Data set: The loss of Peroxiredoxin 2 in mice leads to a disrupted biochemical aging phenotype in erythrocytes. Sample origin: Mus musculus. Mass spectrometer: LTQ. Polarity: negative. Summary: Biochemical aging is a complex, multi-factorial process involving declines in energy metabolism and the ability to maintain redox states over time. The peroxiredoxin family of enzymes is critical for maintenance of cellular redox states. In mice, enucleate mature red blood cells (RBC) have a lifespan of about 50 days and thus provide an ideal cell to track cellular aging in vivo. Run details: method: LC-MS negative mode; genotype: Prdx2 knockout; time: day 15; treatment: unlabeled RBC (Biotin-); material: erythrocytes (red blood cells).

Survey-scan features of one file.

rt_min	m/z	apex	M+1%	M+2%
5.07	210.1	3.0e3	-	-
5.07	335.5	2.5e3	-	-
5.07	455.4	2.2e3	-	-
5.07	196.2	2.1e3	-	-
5.07	510.2	2.0e3	-	-
5.07	857.3	2.0e3	-	-
5.07	684.2	1.8e3	-	-
5.07	224.2	1.7e3	-	-
5.07	357.5	1.7e3	-	-
5.07	385.3	1.7e3	-	-
5.07	824.1	1.6e3	-	-
5.07	389.3	1.5e3	-	-
5.07	466.5	1.5e3	-	-
5.07	765.8	1.5e3	-	-
5.07	379.8	1.3e3	-	-
5.07	580.3	1.2e3	-	-
5.07	484.8	1.1e3	-	-
5.08	267.2	8.5e3	-	-
5.08	239.2	6.2e3	-	-
5.08	268.3	2.9e3	-	-
5.08	454.1	2.6e3	-	-
5.08	511.0	2.4e3	-	-
5.08	445.6	2.2e3	-	-
5.08	422.4	2.0e3	-	-
5.08	324.5	2.0e3	-	-
5.08	308.7	1.6e3	-	-
5.08	586.1	1.5e3	-	-
5.08	276.1	1.3e3	-	-
5.08	391.4	1.3e3	-	-
5.08	483.6	1.2e3	-	-
5.08	596.5	1.2e3	-	-
5.08	386.1	1.1e3	-	-
5.09	354.6	3.2e3	-	-
5.09	648.2	2.4e3	-	-
5.09	840.1	1.4e3	-	-
5.09	409.6	1.3e3	-	-
5.09	715.8	1.2e3	-	-
5.09	393.6	1.1e3	-	-
5.09	458.5	1.0e3	-	-
5.09	423.1	1.4e3	-	-
5.09	778.5	1.4e3	-	-
5.09	677.4	1.3e3	-	-
5.09	849.1	1.2e3	-	-
5.09	350.0	1.2e3	-	-
5.10	266.4	1.1e4	-	-
5.10	274.0	7.3e3	-	-
5.10	265.3	6.2e3	-	-
5.10	362.3	2.6e3	-	-
5.10	217.1	2.4e3	-	-
5.10	218.3	1.7e3	-	-
5.10	833.5	1.7e3	-	-
5.10	405.1	1.6e3	-	-
5.10	505.5	1.4e3	-	-
5.10	437.2	1.3e3	-	-
5.10	557.1	1.3e3	-	-
5.10	548.6	1.3e3	-	-
5.11	316.3	1.2e4	-	-
5.11	206.4	1.0e4	-	-
5.11	330.5	9.5e3	-	-
5.11	207.1	6.5e3	-	-
5.11	242.3	4.7e3	-	-
5.11	205.1	4.5e3	-	-
5.11	424.3	3.1e3	-	-
5.11	363.2	3.1e3	-	-
5.11	588.1	2.2e3	39	-
5.11	420.7	1.2e3	-	-
5.11	855.4	1.1e3	-	-
5.12	334.8	1.2e4	35	-
5.12	337.2	4.0e3	-	-
5.12	698.3	2.2e3	-	-
5.12	750.4	2.0e3	-	-
5.12	831.5	1.1e3	-	-
5.12	487.4	1.0e3	-	-
5.12	524.6	8.1e3	-	-
5.12	728.1	4.2e3	61	-
5.12	826.7	3.1e3	-	-
5.12	375.1	2.7e3	-	-
5.12	348.5	2.4e3	-	-
5.12	868.2	2.0e3	-	-
5.12	903.3	1.6e3	-	-
5.12	513.4	1.6e3	-	-
5.12	832.3	1.5e3	-	-
5.12	793.4	1.4e3	-	-
5.12	780.2	1.2e3	-	-
5.13	150.2	8.2e3	-	-
5.13	268.6	6.5e3	-	-
5.13	357.1	4.8e3	-	-
5.13	554.5	2.7e3	-	-
5.13	361.0	2.1e3	-	-
5.13	492.6	1.7e3	-	-
5.13	495.4	1.5e3	-	-
5.13	468.6	1.2e3	-	-
5.14	310.2	8.0e3	-	-
5.14	300.8	6.0e3	-	-
5.14	929.3	2.3e3	-	-
5.14	493.2	2.3e3	-	-
5.14	556.1	2.2e3	-	-
5.14	760.4	2.2e3	65	-
5.14	494.3	1.7e3	-	-
5.14	559.4	1.3e3	-	-
